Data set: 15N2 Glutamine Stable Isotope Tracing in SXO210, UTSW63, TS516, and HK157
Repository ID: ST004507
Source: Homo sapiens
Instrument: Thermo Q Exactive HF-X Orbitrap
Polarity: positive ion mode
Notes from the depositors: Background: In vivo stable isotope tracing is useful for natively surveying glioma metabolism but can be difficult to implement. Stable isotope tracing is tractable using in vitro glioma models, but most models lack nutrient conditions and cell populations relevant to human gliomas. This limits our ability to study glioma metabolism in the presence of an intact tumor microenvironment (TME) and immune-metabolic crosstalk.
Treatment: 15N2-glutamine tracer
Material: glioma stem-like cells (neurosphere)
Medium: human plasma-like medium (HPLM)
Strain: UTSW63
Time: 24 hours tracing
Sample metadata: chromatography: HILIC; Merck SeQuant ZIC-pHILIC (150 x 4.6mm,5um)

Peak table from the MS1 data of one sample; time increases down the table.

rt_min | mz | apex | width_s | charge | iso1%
14.22 | 572.825 | 6.4e4 | 68 | - | -
14.22 | 158.012 | 4.1e4 | 11 | - | -
14.22 | 810.740 | 4.0e4 | 56 | - | -
14.22 | 382.875 | 3.1e4 | 71 | - | -
14.22 | 247.003 | 2.8e4 | 7 | - | -
14.22 | 165.990 | 2.3e4 | 27 | - | -
14.22 | 101.059 | 2.3e4 | 15 | - | -
14.22 | 533.837 | 2.2e4 | 20 | - | -
14.22 | 390.981 | 2.1e4 | 20 | - | -
14.22 | 121.101 | 2.0e4 | 19 | - | -
14.24 | 257.967 | 1.3e5 | 123 | - | -
14.24 | 357.980 | 7.3e4 | 36 | - | -
14.24 | 376.837 | 5.1e4 | 50 | - | -
14.24 | 180.044 | 4.8e4 | 14 | - | -
14.24 | 157.133 | 3.5e4 | 12 | - | -
14.24 | 156.990 | 3.0e4 | 18 | - | -
14.24 | 166.051 | 2.9e4 | 24 | - | -
14.24 | 104.107 | 2.6e4 | 19 | - | -
14.24 | 254.979 | 2.4e4 | 6 | - | -
14.24 | 124.058 | 2.3e4 | 21 | - | -
14.24 | 258.951 | 2.1e4 | 12 | - | -
14.26 | 100.039 | 4.4e4 | 46 | - | -
14.26 | 122.096 | 4.0e4 | 22 | - | -
14.26 | 112.075 | 3.4e4 | 21 | - | -
14.26 | 222.087 | 2.5e4 | 35 | - | -
14.26 | 290.267 | 2.3e4 | 18 | - | -
14.26 | 89.055 | 2.0e4 | 21 | - | -
14.28 | 369.120 | 1.3e5 | 146 | - | -
14.28 | 385.152 | 1.3e5 | 153 | - | -
14.28 | 378.899 | 1.0e5 | 140 | - | -
14.28 | 346.981 | 6.8e4 | 32 | - | -
14.28 | 470.787 | 4.8e4 | 79 | - | -
14.28 | 352.936 | 4.3e4 | 63 | - | -
14.28 | 138.058 | 3.4e4 | 11 | - | -
14.28 | 281.050 | 3.3e4 | 42 | - | -
14.28 | 668.813 | 3.2e4 | 21 | - | -
14.28 | 722.740 | 2.3e4 | 22 | - | -
14.30 | 81.070 | 2.1e5 | 216 | - | -
14.30 | 136.061 | 2.1e5 | 19 | - | -
14.30 | 221.016 | 1.2e5 | 79 | - | -
